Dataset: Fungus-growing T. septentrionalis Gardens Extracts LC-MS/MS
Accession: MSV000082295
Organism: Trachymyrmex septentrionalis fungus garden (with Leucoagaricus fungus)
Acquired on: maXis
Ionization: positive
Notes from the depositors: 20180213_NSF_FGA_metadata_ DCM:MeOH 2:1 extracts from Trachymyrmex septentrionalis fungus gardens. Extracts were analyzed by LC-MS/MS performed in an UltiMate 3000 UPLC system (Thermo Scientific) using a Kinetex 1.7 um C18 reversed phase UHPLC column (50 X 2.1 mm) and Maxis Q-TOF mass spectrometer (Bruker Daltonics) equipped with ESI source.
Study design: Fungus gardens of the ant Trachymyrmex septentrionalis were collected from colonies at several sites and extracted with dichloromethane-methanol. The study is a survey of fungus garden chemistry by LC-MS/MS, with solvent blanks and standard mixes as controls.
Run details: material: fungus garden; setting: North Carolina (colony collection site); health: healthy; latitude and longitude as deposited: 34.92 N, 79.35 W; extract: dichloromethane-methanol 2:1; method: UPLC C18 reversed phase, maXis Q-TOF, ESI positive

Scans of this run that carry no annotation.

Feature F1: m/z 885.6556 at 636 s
183.1770  105; 185.1293  113; 226.9533  113; 253.0336  98; 418.3018  133; 560.3389  113; 582.9528  92; 585.3188  92; 605.2100  95; 607.1583  92; 661.5515  119; 707.5992  130; 739.4622  155; 743.4936  108; 841.3696  141; 882.5754  103; 883.6227  164; 885.6528  999

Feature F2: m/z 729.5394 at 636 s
109.1045  156; 165.0859  116; 178.9722  173; 183.1467  182; 185.0145  131; 317.2162  122; 369.1616  142; 393.3046  128; 427.0053  127; 432.2910  145; 433.3058  414; 434.3047  340; 685.4387  987; 686.4337  999; 687.0240  133; 687.4238  196; 727.4991  234; 727.9805  133

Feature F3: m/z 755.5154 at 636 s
194.9956  165; 198.9739  95; 203.1924  77; 288.2404  67; 301.2368  110; 317.1643  60; 338.3056  58; 377.3073  69; 423.1815  65; 453.0628  64; 454.2342  75; 590.4897  65; 607.3995  62; 613.4830  57; 674.9473  89; 677.6036  67; 730.3809  85; 755.5143  999

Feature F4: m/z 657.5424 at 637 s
177.1644  152; 235.1330  147; 247.1637  136; 263.2548  152; 265.1380  139; 323.2384  172; 377.3350  121; 379.2417  999; 380.2534  273; 381.2130  143; 381.2573  121; 381.2923  158; 382.6897  121; 486.2589  141; 654.9084  130; 655.3427  145; 655.5397  150; 657.5475  365

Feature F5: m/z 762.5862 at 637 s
176.0772  101; 177.0000  115; 184.0737  88; 216.1452  118; 278.1042  88; 280.1510  101; 291.2194  105; 336.2211  104; 349.2377  98; 408.2090  123; 433.3060  88; 448.3465  109; 494.3416  103; 520.3431  128; 606.4719  218; 607.4764  108; 650.4587  281; 762.5840  999

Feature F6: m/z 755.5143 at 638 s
199.1463  101; 203.1384  83; 278.1862  110; 303.2306  83; 306.0168  85; 327.0872  94; 507.4014  72; 555.4450  110; 623.0070  84; 644.4561  81; 677.4714  74; 681.4998  79; 721.5837  95; 727.3981  85; 752.5869  72; 752.8414  123; 753.5884  92; 755.5175  999

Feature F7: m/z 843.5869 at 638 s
179.1142  98; 203.1243  145; 262.2365  156; 275.2023  96; 517.0421  102; 679.0444  108; 681.7282  104; 682.6287  129; 682.6625  92; 775.6102  92; 794.0425  99; 817.2104  167; 818.2400  107; 840.1152  111; 840.8885  147; 841.5485  126; 841.6036  179; 843.5885  999

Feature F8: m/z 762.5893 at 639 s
101.0705  87; 135.9824  87; 148.1232  87; 288.1166  88; 326.1560  116; 336.2197  139; 380.1969  135; 448.3532  98; 492.3391  169; 494.3380  197; 495.3538  129; 606.4740  159; 607.4659  137; 650.4589  176; 651.4593  111; 660.8688  91; 760.5851  102; 762.5896  999

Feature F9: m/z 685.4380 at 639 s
111.1191  131; 145.0994  110; 201.1312  83; 260.2400  102; 291.2197  92; 300.2789  119; 347.1769  143; 401.2313  95; 432.3396  76; 563.4863  81; 582.8956  102; 604.4163  78; 615.5025  932; 615.5937  91; 616.5037  389; 626.5222  131; 658.6926  130; 685.4359  999

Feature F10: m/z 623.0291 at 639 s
109.0962  115; 177.1706  121; 209.9373  105; 244.1776  109; 269.9384  107; 288.0543  124; 310.9943  158; 333.9528  177; 393.9665  195; 415.9742  135; 458.0689  108; 475.9925  348; 534.2643  107; 536.5886  118; 540.0096  999; 558.0232  120; 621.4974  106; 623.0332  659

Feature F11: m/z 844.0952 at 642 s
173.1557  168; 175.0312  241; 267.9854  195; 341.2429  158; 565.2792  163; 664.6177  212; 665.6688  192; 683.6300  248; 741.5060  187; 779.0858  238; 817.9087  153; 823.0542  158; 840.6161  216; 840.8537  219; 841.5656  336; 841.7162  182; 842.5541  187; 844.0893  999

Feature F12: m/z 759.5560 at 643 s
129.0348  171; 189.1614  175; 190.1776  160; 287.8922  176; 349.2337  368; 352.1367  169; 433.3056  906; 462.1213  162; 474.3466  162; 492.3337  206; 538.3340  162; 606.4774  231; 650.4561  440; 745.5013  175; 756.5123  533; 757.0046  229; 757.9843  162; 759.5511  999

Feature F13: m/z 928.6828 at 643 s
195.1096  134; 475.2510  134; 559.2479  128; 629.4555  157; 691.4135  189; 703.5673  181; 717.4495  122; 814.5457  140; 844.0724  179; 845.5606  145; 861.4490  140; 881.2914  130; 925.4716  120; 926.5546  246; 926.6093  157; 926.6699  598; 926.7217  187; 928.6784  999

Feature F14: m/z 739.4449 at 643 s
112.0485  76; 116.9723  85; 119.9515  49; 184.1924  50; 195.0001  81; 198.9715  759; 199.9765  72; 216.9846  129; 234.9374  63; 287.1975  56; 379.2140  49; 398.2253  52; 475.2448  107; 523.4706  69; 665.4042  79; 735.5973  50; 737.6205  59; 739.4470  999

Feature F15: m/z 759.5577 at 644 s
191.0141  174; 280.1514  310; 288.1236  294; 324.1483  169; 334.1944  159; 349.2324  308; 362.2109  173; 429.3070  180; 433.3036  999; 434.3017  296; 538.3322  217; 538.3890  254; 548.3936  164; 606.5081  204; 650.4557  448; 755.5125  204; 756.5145  351; 759.5598  800

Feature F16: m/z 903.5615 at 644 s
492.2413  148; 515.2450  144; 519.2416  181; 520.2448  487; 521.2529  173; 533.6246  132; 591.2604  243; 606.2913  255; 635.2855  172; 732.5063  140; 825.5251  267; 853.5395  128; 880.2562  125; 885.5589  804; 886.5596  497; 887.5663  179; 901.5901  220; 903.5652  999

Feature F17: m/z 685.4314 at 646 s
149.0387  273; 221.0816  547; 223.0912  175; 239.0962  500; 281.0566  183; 285.0131  293; 299.0641  300; 341.0209  309; 342.0202  222; 344.0082  155; 355.0699  999; 356.0668  233; 357.0614  187; 359.0260  567; 360.0302  306; 429.0886  443; 430.0862  329; 431.0807  170

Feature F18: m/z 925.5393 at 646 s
192.9181  126; 413.6616  148; 419.2172  114; 540.2437  168; 541.8092  119; 543.2349  131; 551.2507  138; 568.3618  144; 569.2371  156; 602.3380  114; 627.2559  151; 628.2714  321; 703.4131  146; 868.6608  146; 907.5187  287; 908.5508  153; 923.2828  122; 925.5522  999

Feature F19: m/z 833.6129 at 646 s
191.1088  73; 223.0885  84; 239.0911  162; 267.0830  369; 277.3330  84; 285.0958  104; 355.0706  255; 375.0952  84; 378.2442  89; 418.0267  77; 509.1799  91; 661.4567  75; 719.2755  80; 721.4633  110; 774.6027  99; 775.6093  77; 831.5975  230; 833.6115  999

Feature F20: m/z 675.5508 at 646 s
111.1154  61; 123.1211  61; 134.0062  60; 137.1215  67; 175.1461  61; 252.1247  52; 269.0365  82; 361.1452  53; 394.1988  58; 421.3236  66; 476.4150  51; 512.3307  53; 626.5609  53; 632.4264  50; 653.8040  81; 673.5104  59; 673.6721  54; 675.5543  999

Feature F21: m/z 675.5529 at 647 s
138.1390  196; 174.9073  177; 185.0621  120; 213.0267  114; 225.1179  151; 313.2012  192; 330.2210  147; 349.0786  165; 353.2575  111; 355.1984  130; 477.2057  138; 497.1052  173; 563.5086  107; 607.4200  188; 630.6078  112; 635.5235  120; 673.4418  155; 675.5554  999

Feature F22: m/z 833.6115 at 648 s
207.0358  166; 221.0902  201; 239.0945  312; 244.1681  141; 257.1002  140; 267.0861  474; 285.0944  307; 299.0591  140; 300.2579  202; 355.0616  209; 356.0795  205; 415.0477  248; 549.3403  179; 697.5502  180; 767.4700  196; 773.6157  179; 831.5942  546; 833.6069  999

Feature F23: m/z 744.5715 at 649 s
175.1097  74; 178.9720  66; 195.0021  841; 198.9804  72; 360.1301  73; 445.3655  73; 460.3724  88; 524.4775  74; 551.4974  138; 572.2267  77; 573.4931  70; 574.4771  107; 676.5871  999; 677.5916  825; 678.6093  70; 697.4916  103; 698.5734  67; 741.4488  81

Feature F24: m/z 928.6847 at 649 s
173.0792  133; 249.1899  81; 334.1859  74; 360.1393  89; 363.1606  90; 475.0149  76; 543.2310  71; 551.3274  116; 601.2776  75; 732.3217  72; 868.6622  100; 869.6842  89; 870.6896  83; 925.5316  209; 926.5447  179; 926.6772  178; 926.7338  77; 928.6902  999

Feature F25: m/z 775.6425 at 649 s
109.1012  178; 115.0808  124; 119.0883  113; 178.1649  130; 184.0773  119; 184.8910  133; 215.0489  121; 301.1133  181; 311.3861  127; 348.2326  118; 401.0225  124; 445.3555  138; 497.2735  130; 569.4467  132; 719.5903  112; 751.1797  143; 774.0619  118; 775.6321  999

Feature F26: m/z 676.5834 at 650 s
124.9321  127; 191.1023  84; 233.1258  73; 381.2131  75; 429.3740  101; 457.4345  51; 476.9513  92; 503.3390  78; 589.3740  66; 597.4179  47; 607.5123  56; 623.4182  68; 672.4519  55; 673.3861  107; 673.4604  49; 674.5267  103; 674.6639  58; 676.5856  999

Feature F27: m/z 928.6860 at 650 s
199.0036  122; 222.9733  129; 243.1306  122; 318.1606  106; 334.1506  107; 354.1977  110; 362.1716  242; 542.2195  128; 627.2355  107; 677.5751  100; 819.5654  104; 864.6483  106; 871.9080  109; 925.5420  225; 925.6917  120; 926.5432  367; 926.6622  211; 928.6851  999

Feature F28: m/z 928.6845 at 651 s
103.0149  165; 140.9716  130; 217.1034  110; 290.1705  157; 347.1796  118; 491.3047  113; 539.2222  118; 542.2387  134; 579.2814  134; 605.3851  118; 628.2560  200; 683.2830  322; 684.2880  143; 843.5623  160; 925.5284  205; 926.5280  196; 926.6757  314; 928.6890  999

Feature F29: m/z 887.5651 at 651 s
117.9620  171; 195.0027  181; 216.9775  134; 217.0943  145; 365.1551  163; 365.8845  234; 479.2881  146; 523.4592  205; 534.2626  151; 575.0397  169; 593.2704  287; 593.3229  201; 594.2341  171; 767.4888  136; 774.5042  199; 884.6951  151; 885.5695  299; 887.5568  999

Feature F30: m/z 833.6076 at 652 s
168.0913  83; 213.0067  77; 221.0944  80; 222.0894  79; 223.0974  91; 265.0763  157; 267.0879  278; 268.0879  91; 285.0907  113; 286.0990  85; 321.0173  82; 380.2584  82; 767.4879  88; 769.3082  85; 773.5919  89; 774.5960  80; 831.6013  355; 833.6105  999

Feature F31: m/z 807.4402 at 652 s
173.0343  141; 198.9725  253; 375.1589  154; 404.2037  106; 475.2438  108; 477.0515  106; 487.3219  154; 497.2385  110; 516.3483  141; 681.6748  125; 712.4698  145; 737.6060  125; 739.0272  130; 739.4478  999; 740.4526  584; 805.5770  128; 805.6394  171; 807.4508  134

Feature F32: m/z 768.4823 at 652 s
124.0865  429; 164.0059  377; 175.1457  377; 193.1040  495; 198.9717  999; 204.9376  448; 287.1534  387; 296.2477  387; 382.3584  476; 425.2703  452; 483.2548  419; 503.2590  467; 504.2720  476; 504.4405  467; 551.4937  382; 765.4501  518; 765.5703  504; 768.4858  641

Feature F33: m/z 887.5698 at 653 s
175.0737  133; 196.0012  128; 302.8961  135; 442.2383  101; 474.0500  99; 532.3832  102; 592.2703  126; 593.2442  138; 594.2257  104; 657.5892  132; 714.3944  132; 717.4569  128; 720.8851  118; 777.5082  150; 885.5219  149; 885.9269  125; 886.0656  109; 887.5671  999

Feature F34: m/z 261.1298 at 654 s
137.1028  98; 154.0750  109; 185.0361  80; 185.1047  128; 186.0469  136; 189.1385  81; 210.8857  115; 259.1100  82; 261.1275  999

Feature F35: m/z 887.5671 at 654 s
194.9991  62; 196.9953  59; 533.2673  70; 545.4738  64; 592.2772  109; 593.2699  106; 609.2604  65; 625.0899  53; 681.2905  54; 715.4806  53; 783.9449  53; 802.6261  66; 823.9701  55; 830.5771  72; 856.5483  54; 857.5479  59; 885.5413  53; 887.5787  999

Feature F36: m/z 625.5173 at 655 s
115.0886  73; 213.0393  52; 226.9689  49; 229.9269  51; 267.9368  55; 317.2147  52; 347.2158  567; 347.2848  54; 348.2153  148; 414.9912  76; 455.9852  59; 462.8838  45; 477.9856  93; 540.0085  161; 622.0262  999; 623.0250  250; 623.1611  53; 625.5126  96

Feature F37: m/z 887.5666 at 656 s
124.9983  13; 487.2392  15; 533.2540  27; 575.2635  15; 592.2579  28; 593.2836  25; 594.2684  28; 676.9875  14; 723.5611  14; 727.4108  14; 749.1024  15; 753.4535  17; 827.5530  25; 828.5400  30; 856.5504  16; 883.2735  14; 885.6026  21; 887.5703  999

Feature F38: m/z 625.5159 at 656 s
235.1267  72; 309.9519  51; 315.1924  44; 347.2184  525; 348.2196  64; 348.2561  46; 413.9807  57; 416.9797  48; 455.9830  72; 475.9913  65; 477.9866  117; 539.9625  69; 540.0192  94; 543.4611  50; 622.0247  999; 623.0273  283; 623.3583  49; 625.5178  121

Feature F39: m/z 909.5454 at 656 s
194.9977  57; 197.0645  68; 198.9698  96; 239.0950  84; 325.9276  72; 373.2420  75; 429.0880  68; 431.0797  68; 475.2375  116; 539.2485  137; 540.2454  108; 615.2604  79; 640.9492  88; 742.4487  63; 758.8322  78; 787.3886  65; 872.6183  125; 909.5518  999

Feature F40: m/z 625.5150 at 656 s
173.0731  60; 235.1290  69; 285.0043  61; 347.2161  999; 348.2226  216; 349.2344  65; 414.9883  67; 476.0002  73; 477.8407  59; 477.9850  62; 539.9941  146; 541.0124  71; 558.0190  109; 622.0267  759; 623.0331  294; 623.4259  66; 623.4676  62; 625.5080  64

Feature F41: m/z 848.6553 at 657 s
225.0455  132; 259.2161  99; 413.0876  125; 415.0415  102; 470.3755  101; 615.5112  103; 667.4507  129; 673.4766  115; 709.0304  105; 720.4514  115; 736.5249  99; 787.6170  162; 788.6125  132; 843.6656  113; 845.4857  108; 845.6724  101; 846.6129  255; 848.6549  999

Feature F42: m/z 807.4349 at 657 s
133.9346  110; 167.0541  99; 173.0771  133; 198.9752  388; 207.0225  111; 216.9856  299; 219.1411  100; 338.1231  116; 419.2193  111; 421.2374  106; 699.0421  102; 714.9881  97; 719.5639  102; 731.5549  147; 739.4500  999; 740.4432  391; 744.1806  150; 805.6392  108

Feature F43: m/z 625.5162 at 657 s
133.0264  81; 228.9207  77; 257.2820  60; 269.9354  68; 333.2910  55; 347.2173  965; 348.2198  75; 415.9904  63; 475.9969  128; 477.9853  74; 478.9723  63; 539.9980  101; 541.0064  76; 558.0430  66; 622.0309  999; 623.0328  298; 623.4225  90; 625.5109  60

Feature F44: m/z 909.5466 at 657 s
204.9904  67; 221.0836  63; 249.1594  85; 355.0752  72; 431.0852  60; 539.2451  65; 540.2457  72; 573.4975  67; 582.3627  97; 652.1243  59; 671.4019  77; 739.4658  72; 741.4445  109; 868.4931  64; 873.0781  62; 873.5865  64; 907.6787  106; 909.5552  999

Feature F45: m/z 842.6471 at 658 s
120.0791  112; 149.0453  137; 153.0962  130; 166.0588  159; 211.0885  100; 297.1047  109; 303.1817  86; 335.2169  106; 343.1714  113; 343.7256  97; 531.6393  84; 561.3314  97; 675.5128  101; 728.5071  116; 748.1245  87; 816.8885  98; 840.6295  337; 842.6403  999

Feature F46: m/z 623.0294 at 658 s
309.9503  238; 331.9547  275; 347.2205  636; 351.9669  233; 352.9428  200; 355.9339  134; 393.9636  273; 413.9689  180; 415.9804  213; 455.9929  300; 456.0341  146; 475.9946  261; 477.9950  450; 540.0089  715; 541.0117  255; 558.0185  415; 619.5419  136; 623.0277  999

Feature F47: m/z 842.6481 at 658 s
163.0760  63; 195.0684  88; 357.1638  72; 428.3758  68; 481.3919  79; 501.4311  102; 618.4026  102; 658.3214  60; 679.0401  61; 708.5680  61; 730.4924  79; 733.5554  59; 773.9973  66; 775.4623  72; 803.9858  61; 839.6071  60; 840.6440  131; 842.6476  999

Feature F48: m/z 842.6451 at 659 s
167.9911  54; 233.0760  35; 283.2224  45; 449.2210  48; 471.2655  46; 613.4297  39; 675.4655  35; 730.5013  41; 731.5124  102; 734.5635  35; 760.0342  44; 763.5325  42; 777.3969  52; 784.5662  40; 822.2407  44; 840.5978  61; 840.6395  70; 842.6458  999

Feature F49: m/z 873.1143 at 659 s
110.0286  109; 151.0399  143; 222.1373  150; 229.0836  151; 231.1982  214; 340.2432  227; 611.4816  124; 694.5148  106; 739.4644  143; 739.7846  156; 740.4040  119; 744.4830  182; 869.6795  104; 870.3980  150; 870.6367  294; 871.4708  124; 871.5698  114; 873.1129  999

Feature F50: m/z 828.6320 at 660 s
112.0494  122; 194.1188  106; 207.1339  104; 222.1653  115; 224.1612  122; 239.0922  129; 244.0684  112; 262.2595  106; 267.1532  151; 279.1494  102; 337.1130  111; 365.2032  96; 378.2810  146; 391.2836  552; 491.1576  91; 717.5121  122; 745.5593  98; 828.6241  999

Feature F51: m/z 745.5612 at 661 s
174.0034  35; 176.9910  81; 195.0023  815; 197.0086  45; 222.0470  34; 295.2110  34; 409.1768  60; 490.3076  40; 503.2819  44; 521.3038  84; 551.4980  112; 552.5050  72; 613.5938  44; 633.4370  205; 634.4401  37; 706.5561  34; 743.5482  49; 745.5568  999

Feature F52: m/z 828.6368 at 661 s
111.0406  98; 163.0321  96; 195.0488  81; 206.1237  77; 207.0997  78; 239.1075  81; 391.2798  745; 392.2830  247; 393.2818  112; 456.9702  75; 549.1766  92; 575.4290  98; 690.9998  98; 761.6208  102; 795.5277  79; 824.9365  97; 825.5071  90; 828.6391  999

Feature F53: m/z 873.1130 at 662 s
173.1531  573; 226.9607  680; 265.9476  475; 290.2074  729; 298.1837  582; 304.1565  532; 346.2442  573; 611.4746  459; 637.4575  712; 737.6088  524; 739.4225  999; 740.4974  393; 740.6303  614; 751.3842  712; 827.4122  360; 842.4225  418; 869.6640  590; 870.6017  352

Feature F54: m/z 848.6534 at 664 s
183.0844  88; 218.9172  72; 240.1108  77; 259.2016  97; 281.1440  71; 305.2107  105; 349.3040  82; 401.0608  128; 401.7034  78; 520.3148  103; 665.4026  78; 734.5250  123; 735.4932  90; 779.3395  80; 844.6570  103; 845.5994  188; 846.6431  836; 848.6554  999

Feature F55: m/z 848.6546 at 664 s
221.0819  99; 243.0783  104; 257.0470  75; 313.1546  74; 323.2158  85; 342.0234  95; 359.0371  109; 369.0935  84; 577.3862  77; 604.4426  144; 667.4406  105; 675.5311  75; 709.5931  74; 844.6541  211; 845.6068  162; 846.5762  135; 846.6379  999; 848.6627  716

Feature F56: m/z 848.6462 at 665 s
233.1622  109; 253.1092  123; 304.0235  135; 337.2004  130; 464.2250  95; 529.9458  99; 563.3357  130; 604.4586  140; 614.4758  160; 622.4321  98; 623.3651  139; 779.4706  247; 787.5876  106; 788.5865  113; 842.0046  108; 845.5940  111; 846.6458  999; 848.6573  730

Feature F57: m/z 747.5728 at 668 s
137.0990  45; 195.0013  999; 265.0005  50; 350.1974  71; 409.1954  65; 521.3130  63; 522.3236  84; 523.3237  76; 551.4976  206; 552.5073  127; 573.4879  70; 574.4885  45; 633.4290  178; 634.4446  75; 635.4443  212; 636.4422  106; 745.5596  599; 747.5779  927

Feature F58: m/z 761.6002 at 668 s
101.0739  206; 120.9567  177; 164.0142  193; 189.1598  298; 277.1772  156; 297.2693  162; 362.9224  162; 367.1998  150; 457.0884  181; 474.3745  150; 588.4238  205; 699.5507  185; 758.1946  339; 758.5258  999; 758.8486  499; 759.2020  218; 759.5836  352; 761.5909  642

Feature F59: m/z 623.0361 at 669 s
167.9364  152; 289.9396  270; 290.9275  249; 309.9505  239; 373.9534  208; 393.9743  467; 413.9724  147; 415.9807  147; 455.9892  227; 475.9865  228; 477.9915  206; 478.9885  255; 540.0034  994; 541.0048  150; 557.0308  150; 558.0073  453; 620.8892  158; 623.0359  999

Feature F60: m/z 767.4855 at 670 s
178.9696  288; 194.9966  139; 198.9757  650; 241.0720  155; 265.1384  143; 299.2595  143; 330.1039  137; 415.7624  204; 497.2382  171; 552.4765  165; 628.9665  135; 635.4857  135; 693.4672  239; 763.7089  139; 764.1863  159; 764.2182  165; 765.4985  139; 767.4866  999

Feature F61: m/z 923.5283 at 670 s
479.2358  119; 486.4088  73; 527.2001  75; 551.1554  96; 551.2039  198; 552.2165  96; 553.2592  79; 569.2157  246; 570.2062  114; 601.2463  167; 627.2166  172; 645.2288  999; 646.2352  663; 647.2151  97; 672.0086  85; 739.4503  85; 891.5317  98; 920.7069  78

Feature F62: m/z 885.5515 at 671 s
261.8668  61; 304.2311  73; 493.3672  65; 515.2453  100; 519.2973  75; 533.2266  77; 575.2657  148; 576.2612  123; 598.5015  56; 617.4896  55; 747.5733  53; 825.5361  109; 827.5599  76; 864.5407  47; 882.7110  93; 883.3469  50; 883.4775  49; 885.5538  999

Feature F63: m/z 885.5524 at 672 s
163.0350  43; 195.0023  74; 375.2544  33; 479.1915  40; 575.2659  51; 576.9999  38; 578.9926  37; 585.1170  30; 593.2709  65; 647.5569  29; 651.0717  32; 660.4976  31; 747.5725  63; 815.7369  30; 826.5402  51; 827.5408  51; 882.7546  35; 885.5516  999

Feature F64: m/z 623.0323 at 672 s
105.9936  163; 121.9524  192; 162.9466  173; 245.9440  190; 259.1701  159; 311.9457  176; 331.9593  254; 351.9564  293; 393.9694  395; 394.9795  254; 414.9769  209; 475.9928  219; 477.9954  260; 540.0041  953; 558.0248  487; 577.5482  238; 620.5970  209; 623.0367  999

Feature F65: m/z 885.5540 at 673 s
258.9037  36; 262.2271  35; 322.2014  31; 423.1896  29; 454.3568  33; 515.2639  36; 519.2239  34; 575.2582  98; 593.2868  33; 608.2578  36; 647.2065  47; 716.1783  28; 747.5648  28; 799.5219  36; 812.8846  29; 824.9490  39; 825.5395  44; 885.5573  999

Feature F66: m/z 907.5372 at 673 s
332.0455  90; 334.2166  124; 539.2423  80; 547.2740  82; 566.2145  131; 631.2342  81; 639.4163  115; 684.3030  69; 715.5375  101; 739.4437  122; 812.9999  134; 837.5793  72; 903.0955  78; 903.5454  95; 903.6774  73; 905.7142  66; 905.7656  101; 907.5308  999

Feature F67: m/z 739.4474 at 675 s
176.9847  67; 198.9741  999; 199.9773  114; 216.9222  48; 216.9830  120; 287.1934  89; 324.2339  63; 330.2833  61; 435.2594  61; 469.3989  64; 479.1991  53; 494.4202  80; 497.2251  247; 523.4470  54; 620.5653  47; 665.4363  49; 736.6309  68; 739.4462  877

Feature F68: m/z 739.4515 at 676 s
164.0080  62; 177.9947  52; 198.9723  947; 199.9847  66; 200.9742  56; 204.1339  74; 287.1961  57; 295.1629  87; 316.1755  58; 337.2650  60; 344.1432  61; 393.0572  58; 401.1875  54; 423.1886  70; 475.2417  246; 497.2252  58; 736.7314  61; 739.4504  999

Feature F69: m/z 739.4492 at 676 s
107.0839  56; 163.1487  49; 176.9791  49; 198.9751  792; 216.9820  190; 469.1343  45; 475.2364  95; 475.2623  99; 497.2268  103; 524.4675  46; 624.4978  51; 665.3906  77; 678.9311  50; 699.0916  56; 723.4467  53; 736.6923  43; 737.5189  72; 739.4559  999

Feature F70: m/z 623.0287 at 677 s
165.1627  171; 209.9319  162; 248.9684  166; 248.9987  173; 289.9420  208; 310.3113  201; 331.9537  338; 333.9355  151; 413.9700  217; 455.9855  655; 457.9619  180; 477.9857  468; 486.3569  187; 539.6446  151; 540.0053  800; 541.0020  162; 557.9965  171; 623.0309  999

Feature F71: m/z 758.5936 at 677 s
173.1512  107; 187.2202  113; 194.9994  91; 216.9232  117; 229.0770  96; 315.1621  117; 431.0807  102; 505.3600  104; 560.3590  89; 626.4960  90; 677.5359  89; 690.5372  122; 690.6044  999; 691.6109  507; 692.6008  188; 712.5964  146; 755.5316  138; 757.0016  154

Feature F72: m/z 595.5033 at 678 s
124.0853  101; 201.1336  215; 226.0392  131; 257.1544  101; 291.1966  92; 311.3114  114; 317.2043  999; 318.2054  158; 342.1744  149; 362.1384  84; 363.2365  85; 369.1611  89; 409.2699  87; 459.2319  101; 475.2256  84; 546.3552  131; 553.4884  149; 592.3288  131

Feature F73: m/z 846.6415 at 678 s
209.0976  93; 254.9466  81; 279.0953  66; 287.1937  73; 328.2943  74; 340.1926  67; 364.9824  73; 381.1551  77; 409.1937  67; 430.0603  83; 455.2510  90; 650.4295  64; 719.4693  77; 734.5193  95; 735.5005  86; 739.5925  66; 844.0654  105; 846.6342  999

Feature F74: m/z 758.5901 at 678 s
131.0842  107; 167.0612  111; 194.9984  183; 207.1367  95; 272.9710  90; 341.2127  155; 347.2191  105; 461.2859  92; 625.9993  83; 650.4793  84; 690.5973  999; 691.5270  139; 691.5992  562; 692.6153  150; 693.4898  143; 700.5880  103; 756.5265  114; 756.6360  138
